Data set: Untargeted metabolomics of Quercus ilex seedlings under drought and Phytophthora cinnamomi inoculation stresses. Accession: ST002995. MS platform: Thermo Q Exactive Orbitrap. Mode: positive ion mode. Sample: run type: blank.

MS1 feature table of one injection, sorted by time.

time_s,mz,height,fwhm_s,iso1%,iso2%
366,255.1199,2.8e5,5,-,-
367,149.0230,6.7e5,4,-,-
368,163.9832,2.3e5,9,-,-
368,148.9753,2.6e5,2,-,-
368,149.0230,6.5e5,6,-,-
370,148.9755,2.7e5,3,-,-
372,102.9701,1.6e6,2,-,-
372,211.0937,1.3e6,4,10,-
372,206.1384,3.3e5,3,-,-
372,148.9757,2.7e5,5,-,-
372,189.1119,2.3e5,5,-,-
373,217.1431,6.0e5,4,-,-
373,203.1275,3.3e5,5,-,-
373,171.1016,2.5e5,39,-,-
373,149.0177,2.4e5,27,-,-
373,285.1670,2.3e5,4,-,-
373,163.9835,2.1e5,6,-,-
373,153.0544,4.0e5,3,-,-
374,229.1404,2.3e5,3,-,-
375,153.0544,4.6e5,8,-,-
375,141.0021,2.1e5,1,-,-
376,127.0751,3.3e5,8,-,-
377,102.9701,1.7e6,4,-,-
377,227.1248,4.2e5,6,-,-
377,195.0988,3.7e5,7,-,-
377,116.9814,2.2e5,3,-,-
378,127.0750,3.2e5,2,-,-
379,102.9701,1.8e6,7,-,-
379,127.0749,2.8e5,2,-,-
379,311.1461,2.2e5,6,-,-
380,162.9912,2.0e6,3,-,-
381,195.1018,5.9e5,5,-,-
381,116.9901,2.6e5,14,-,-
381,163.9835,2.4e5,18,-,-
381,249.1094,3.5e5,5,-,-
381,127.0750,3.0e5,4,-,-
383,109.0646,3.8e5,31,-,-
383,153.0543,3.7e5,2,-,-
384,153.0543,3.8e5,1,-,-
384,148.9758,2.8e5,16,-,-
385,162.9913,2.1e6,4,-,-
386,102.9700,1.6e6,2,-,-
387,162.9911,2.0e6,1,-,-
387,172.1329,6.4e5,3,-,-
387,153.0544,4.3e5,4,-,-
387,186.1485,3.5e5,3,-,-
387,240.1566,1.5e6,3,13,-
388,127.0751,3.5e5,5,-,-
389,102.9700,1.6e6,2,-,-
389,234.2060,2.5e5,3,-,-
389,162.9912,2.1e6,6,-,-
389,173.9811,2.1e5,3,-,-
390,153.0543,3.8e5,2,-,-
391,153.0544,4.1e5,2,-,-
392,127.0751,3.4e5,12,-,-
392,404.2426,2.3e5,3,-,-
392,148.9757,2.5e5,2,-,-
393,162.9912,2.1e6,3,-,-
395,153.0543,4.2e5,4,-,-
395,241.2032,2.9e5,3,-,-
396,116.9813,2.8e5,21,-,-
396,327.1774,6.3e5,4,-,-
397,153.0543,3.8e5,3,-,-
398,299.1098,2.5e5,2,-,-
399,167.1065,3.2e5,249,-,-
399,162.9912,2.2e6,4,-,-
399,157.0858,3.6e5,4,-,-
399,151.1115,3.3e5,9,-,-
399,211.0937,1.4e6,4,12,-
399,189.1118,8.0e5,3,-,-
400,102.9700,1.6e6,3,-,-
400,109.0646,4.3e5,10,-,-
400,153.0542,3.8e5,1,-,-
400,148.9758,2.6e5,10,-,-
401,162.9912,2.1e6,2,-,-
401,116.9901,3.0e5,18,-,-
402,102.9700,1.7e6,3,-,-
402,162.9912,2.1e6,2,-,-
403,117.0908,2.0e6,31,-,-
403,331.2086,2.8e5,15,-,-
403,127.0750,3.1e5,6,-,-
403,373.2053,6.0e5,4,-,-
403,327.1410,4.1e5,4,-,-
404,163.9832,2.1e5,21,-,-
404,237.1714,3.9e5,41,-,-
404,148.9759,2.4e5,129,-,-
404,162.9913,2.1e6,3,-,-
404,258.1492,2.3e5,27,-,-
405,183.1008,2.4e5,3,-,-
405,102.9700,1.6e6,1,-,-
406,153.0542,3.7e5,1,-,-
406,109.0645,2.8e5,2,-,-
407,127.0751,2.8e5,4,-,-
408,195.0988,3.2e5,5,-,-
408,183.1013,2.6e5,3,-,-
409,162.9913,2.1e6,3,-,-
409,102.9701,1.8e6,5,-,-
409,153.0544,4.0e5,4,-,-
409,109.0646,3.1e5,6,-,-
410,241.0290,1.4e6,4,12,-
410,327.1774,3.3e5,6,-,-
410,127.0748,2.8e5,2,-,-
410,219.0471,1.2e6,4,13,-
412,162.9913,2.1e6,3,-,-
412,139.0543,1.8e6,315,-,-
413,127.0750,2.8e5,5,-,-
414,153.0542,3.3e5,1,-,-
414,109.0645,2.6e5,2,-,-
414,143.0357,2.6e5,20,-,-
415,183.1017,3.2e5,68,-,-
415,153.0543,3.5e5,2,-,-
415,116.9813,3.1e5,9,-,-
416,109.0646,3.0e5,5,-,-
418,489.2637,3.9e5,3,-,-
418,193.1194,4.1e5,5,-,-
418,225.1092,4.5e5,4,-,-
419,231.1587,2.9e5,4,-,-
420,127.0751,2.9e5,6,-,-
420,153.0544,4.1e5,4,-,-
421,227.1248,7.1e5,3,-,-
421,102.9701,1.7e6,11,-,-
421,205.1432,2.6e5,2,-,-
422,109.0646,2.7e5,5,-,-
423,127.0748,2.8e5,2,-,-
423,97.1010,6.5e5,34,-,-
423,153.0544,3.9e5,4,-,-
424,115.1116,2.6e5,26,-,-
425,109.0645,2.7e5,3,-,-
425,229.1406,2.5e5,4,-,-
426,116.9812,3.1e5,6,-,-
426,127.0750,2.9e5,4,-,-
426,102.9700,1.6e6,5,-,-
426,153.0543,3.5e5,2,-,-
428,156.0418,3.8e5,174,-,-
428,102.9701,1.6e6,4,-,-
429,217.1196,2.2e6,3,13,-
429,159.1166,9.5e5,3,-,-
429,109.0645,2.5e5,3,-,-
432,225.1093,7.7e5,4,-,-
432,153.0543,3.7e5,3,-,-
432,203.1275,2.9e5,6,-,-
433,217.1431,4.6e5,4,-,-
434,281.1356,2.4e5,3,-,-
435,102.9700,1.7e6,3,-,-
435,109.0646,2.9e5,7,-,-
436,144.1381,4.7e5,5,-,-
437,209.1145,1.7e6,4,12,-
437,187.1326,1.1e6,5,13,-
437,153.0544,3.9e5,8,-,-
437,201.1482,3.4e5,5,-,-
437,109.1010,6.7e5,7,-,-
437,127.0751,2.8e5,15,-,-
438,109.0645,2.5e5,3,-,-
439,230.1747,2.6e5,3,-,-
440,158.9975,6.6e5,216,-,-
441,347.2300,8.6e5,3,20,-
441,325.2481,4.2e5,2,-,-
443,153.0543,3.5e5,3,-,-
444,205.0029,1.8e6,363,-,-
444,109.0646,2.8e5,5,-,-
444,220.1541,2.2e5,2,-,-
444,171.1015,2.2e5,25,-,-
444,225.1093,1.9e6,3,11,-
444,203.1275,1.2e6,3,-,-
445,102.9701,1.8e6,20,-,-
445,191.1639,6.0e5,3,-,-
445,229.1196,2.4e5,3,-,-
445,139.1116,5.2e5,6,-,-
445,157.1221,4.6e5,5,-,-
446,179.1035,5.2e5,3,-,-
446,192.1380,3.0e5,6,-,-
446,167.0492,4.3e5,313,-,-
446,399.1773,4.1e5,3,-,-
446,251.1250,8.7e5,3,-,-
446,109.0645,2.8e5,2,-,-
446,229.1430,2.3e5,4,-,-
446,153.0542,3.5e5,2,-,-
447,238.1773,3.0e5,3,-,-
449,153.0543,3.3e5,3,-,-
450,223.1298,4.7e5,5,-,-
450,118.9821,2.4e5,77,-,-
451,325.1406,3.3e5,3,-,-
451,209.1508,2.5e5,5,-,-
452,427.1933,2.6e5,3,-,-
452,181.0492,5.2e5,4,-,-
452,153.0543,3.4e5,5,-,-
452,118.9820,2.2e5,3,-,-
452,177.0543,1.8e6,3,11,-
452,149.0230,1.7e6,4,8,-
452,223.0962,1.5e6,3,14,-
455,118.9820,2.7e5,8,-,-
455,261.1093,2.3e5,3,-,-
455,109.0644,2.9e5,3,-,-
456,109.0645,2.5e5,3,-,-
457,239.1248,3.9e5,3,-,-
457,153.0543,3.3e5,4,-,-
458,173.9810,2.2e5,3,-,-
459,127.0751,3.0e5,15,-,-
459,153.0542,3.0e5,1,-,-
460,143.0700,2.2e5,5,-,-
